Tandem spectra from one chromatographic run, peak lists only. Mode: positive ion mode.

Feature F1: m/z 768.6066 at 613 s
109.0977 ... 111, 146.9751 ... 92, 163.1402 ... 107, 184.0676 ... 999, 235.1197 ... 99, 241.0983 ... 683
452.3094 ... 104, 553.3917 ... 147, 629.5399 ... 128, 768.5958 ... 175

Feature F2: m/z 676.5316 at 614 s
60.0215 ... 184, 146.1111 ... 999, 147.1126 ... 184, 148.0957 ... 211, 150.1224 ... 177, 184.0706 ... 500
279.2602 ... 214, 292.1936 ... 173, 313.2722 ... 180, 337.2728 ... 163

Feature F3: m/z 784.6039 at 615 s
92.0183 ... 99, 159.9691 ... 99, 184.0691 ... 999, 253.1658 ... 239, 254.1746 ... 102, 457.2758 ... 108
553.3992 ... 119, 576.5031 ... 108, 769.6585 ... 133, 782.5198 ... 113

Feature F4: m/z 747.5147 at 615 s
133.0885 ... 373, 184.0685 ... 999, 213.1330 ... 387, 217.1010 ... 929, 361.2691 ... 542, 379.3126 ... 380
441.3063 ... 366, 603.5154 ... 563, 603.5477 ... 387, 736.4714 ... 408

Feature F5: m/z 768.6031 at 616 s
117.9293 ... 115, 137.9849 ... 105, 141.1014 ... 103, 184.0686 ... 999, 195.1044 ... 107, 236.1398 ... 105
241.0995 ... 577, 242.1035 ... 109, 553.3916 ... 139, 766.5707 ... 137

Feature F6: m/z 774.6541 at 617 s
58.9793 ... 182, 184.0673 ... 999, 241.1014 ... 758, 242.1043 ... 319, 242.2802 ... 246, 361.2706 ... 244
387.2841 ... 514, 392.2903 ... 201, 418.3061 ... 241, 772.5635 ... 220

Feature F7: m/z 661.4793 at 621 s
130.1501 ... 398, 225.0678 ... 503, 226.0803 ... 464, 295.1937 ... 411, 550.3717 ... 418, 595.6082 ... 398
601.4387 ... 764, 658.5029 ... 999, 658.5728 ... 516, 659.5088 ... 444

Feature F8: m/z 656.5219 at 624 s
179.0624 ... 43, 207.0590 ... 111, 225.0711 ... 999, 226.0735 ... 169, 227.0783 ... 41, 243.0807 ... 81
264.1208 ... 60, 265.1191 ... 54, 355.2047 ... 60, 569.3846 ... 83

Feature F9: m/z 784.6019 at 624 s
66.0674 ... 32, 124.9911 ... 30, 157.1049 ... 30, 184.0674 ... 999, 185.0703 ... 111, 186.0768 ... 30
241.0974 ... 54, 569.3786 ... 48, 769.6804 ... 33

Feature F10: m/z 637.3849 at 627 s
197.0792 ... 223, 207.0578 ... 292, 225.0714 ... 999, 226.0755 ... 199, 235.0522 ... 201, 253.0649 ... 381
264.1195 ... 300, 569.3867 ... 780, 570.3882 ... 357, 635.4365 ... 184

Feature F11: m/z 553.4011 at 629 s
263.1939 ... 82, 264.1965 ... 33, 313.1770 ... 999, 314.1804 ... 177, 315.1703 ... 71

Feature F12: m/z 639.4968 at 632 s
197.0743 ... 203, 207.0594 ... 284, 211.0552 ... 341, 222.1042 ... 78, 225.0716 ... 999, 226.0748 ... 127
229.0615 ... 83, 243.0813 ... 187, 253.0657 ... 137, 264.1190 ... 151

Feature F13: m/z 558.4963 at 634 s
169.0439 ... 372, 203.0481 ... 429, 262.2486 ... 391, 297.1764 ... 397, 313.1731 ... 455, 314.1818 ... 973
315.1750 ... 999, 316.1808 ... 506, 520.5091 ... 365, 555.3845 ... 628

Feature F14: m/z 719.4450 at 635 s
63.0540 ... 78, 164.0032 ... 246, 173.0715 ... 83, 184.0676 ... 999, 185.0697 ... 194, 308.1458 ... 245
497.2863 ... 90, 681.4874 ... 109, 716.4983 ... 82, 717.4139 ... 96

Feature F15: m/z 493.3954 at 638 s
210.0275 ... 268, 284.3232 ... 203, 287.1381 ... 206, 327.2528 ... 206, 381.1668 ... 199, 381.2559 ... 999
382.2586 ... 384, 383.2612 ... 203, 477.1291 ... 221, 478.3684 ... 203

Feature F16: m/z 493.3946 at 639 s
154.0285 ... 157, 212.2042 ... 162, 269.1324 ... 422, 284.2896 ... 145, 285.8347 ... 131, 297.0494 ... 143
363.1785 ... 153, 381.2561 ... 999, 381.3162 ... 162, 382.2576 ... 429

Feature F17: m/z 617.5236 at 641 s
137.1260 ... 640, 173.0442 ... 595, 236.2345 ... 999, 239.0713 ... 640, 264.2678 ... 899, 264.2919 ... 674
275.1756 ... 640, 338.3402 ... 752, 459.2812 ... 640, 615.3779 ... 752

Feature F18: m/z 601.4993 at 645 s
125.0938 ... 565, 178.9953 ... 830, 197.0054 ... 914, 210.9860 ... 999, 211.0814 ... 547, 213.0081 ... 830
214.9958 ... 594, 229.0009 ... 820, 268.0836 ... 716, 531.3777 ... 565

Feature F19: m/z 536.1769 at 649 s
147.0564 ... 173, 149.0387 ... 394, 167.0501 ... 193, 225.0372 ... 232, 281.0474 ... 340, 282.0407 ... 193
299.0579 ... 999, 301.0558 ... 212, 359.0309 ... 237, 504.1092 ... 184

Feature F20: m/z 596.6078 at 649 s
132.0955 ... 254, 224.2295 ... 288, 264.2551 ... 429, 282.2750 ... 316, 282.8691 ... 316, 284.2691 ... 269
311.2924 ... 853, 312.3213 ... 999, 340.3651 ... 396, 594.5873 ... 622

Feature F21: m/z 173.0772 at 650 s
127.9426 ... 128, 145.0679 ... 469, 146.0780 ... 149, 155.0528 ... 149, 156.0813 ... 167, 157.0799 ... 171
158.0936 ... 205, 159.0878 ... 301, 160.0928 ... 999, 170.0918 ... 123

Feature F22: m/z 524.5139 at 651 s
197.1952 ... 206, 215.1766 ... 199, 238.2466 ... 317, 239.2531 ... 206, 250.2495 ... 999, 251.2571 ... 537
264.2636 ... 675, 419.8364 ... 196, 422.1877 ... 213, 522.5977 ... 402

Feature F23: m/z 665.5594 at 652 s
147.1127 ... 56, 177.0085 ... 53, 204.1344 ... 330, 205.1418 ... 119, 248.1229 ... 111, 276.1188 ... 999
277.1226 ... 147, 294.0910 ... 53, 294.1291 ... 231, 558.3729 ... 72

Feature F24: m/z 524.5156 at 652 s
241.1125 ... 112, 250.2488 ... 999, 250.2807 ... 120, 251.2506 ... 172, 252.2644 ... 148, 264.2660 ... 215
268.2589 ... 161, 269.2706 ... 157, 364.2754 ... 95, 522.5953 ... 151

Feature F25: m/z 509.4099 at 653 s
149.1296 ... 566, 172.8638 ... 770, 251.2476 ... 638, 263.1934 ... 999, 268.2592 ... 722, 280.8648 ... 807
300.2814 ... 614, 336.0971 ... 746, 381.8046 ... 734, 471.7812 ... 650

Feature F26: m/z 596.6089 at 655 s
117.0860 ... 101, 133.0792 ... 196, 239.0895 ... 131, 267.9955 ... 107, 282.2705 ... 133, 311.2938 ... 490
312.3209 ... 999, 344.9709 ... 137, 355.0687 ... 335, 594.5886 ... 128

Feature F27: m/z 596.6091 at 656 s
264.2669 ... 215, 283.2518 ... 230, 299.0579 ... 217, 311.2912 ... 553, 312.3220 ... 999, 313.3250 ... 406
314.3256 ... 123, 340.3549 ... 167, 355.0712 ... 145, 527.3858 ... 114

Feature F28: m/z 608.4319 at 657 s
239.0868 ... 917, 293.2009 ... 884, 336.2029 ... 933, 355.0619 ... 818, 401.0026 ... 868, 460.7194 ... 884
464.4464 ... 835, 540.2838 ... 868, 566.2400 ... 999, 571.5690 ... 852

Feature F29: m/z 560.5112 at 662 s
106.0088 ... 866, 120.9823 ... 749, 133.0953 ... 833, 135.1043 ... 699, 141.0469 ... 733, 264.2694 ... 866
291.2285 ... 866, 324.6523 ... 682, 440.3411 ... 733, 464.3994 ... 999

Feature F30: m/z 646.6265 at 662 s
122.1032 ... 117, 138.0526 ... 112, 262.2501 ... 789, 263.2534 ... 171, 264.2650 ... 999, 265.2701 ... 254
280.2599 ... 171, 281.2610 ... 137, 282.2754 ... 163, 610.5786 ... 119

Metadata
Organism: Homo sapiens
Acquired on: maXis
Preparation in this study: Sputum extracted sequentially with ethyl acetate then methanol, dried, redissolved in methanol; Bruker maXis qTOF, water/acetonitrile gradient with 0.1% formic acid, positive mode data-dependent MS/MS.
Clinical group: cystic fibrosis
Extract: ethyl acetate then methanol
Material: sputum
Data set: Old Sputum Longitudinal
Keywords: CF sputum
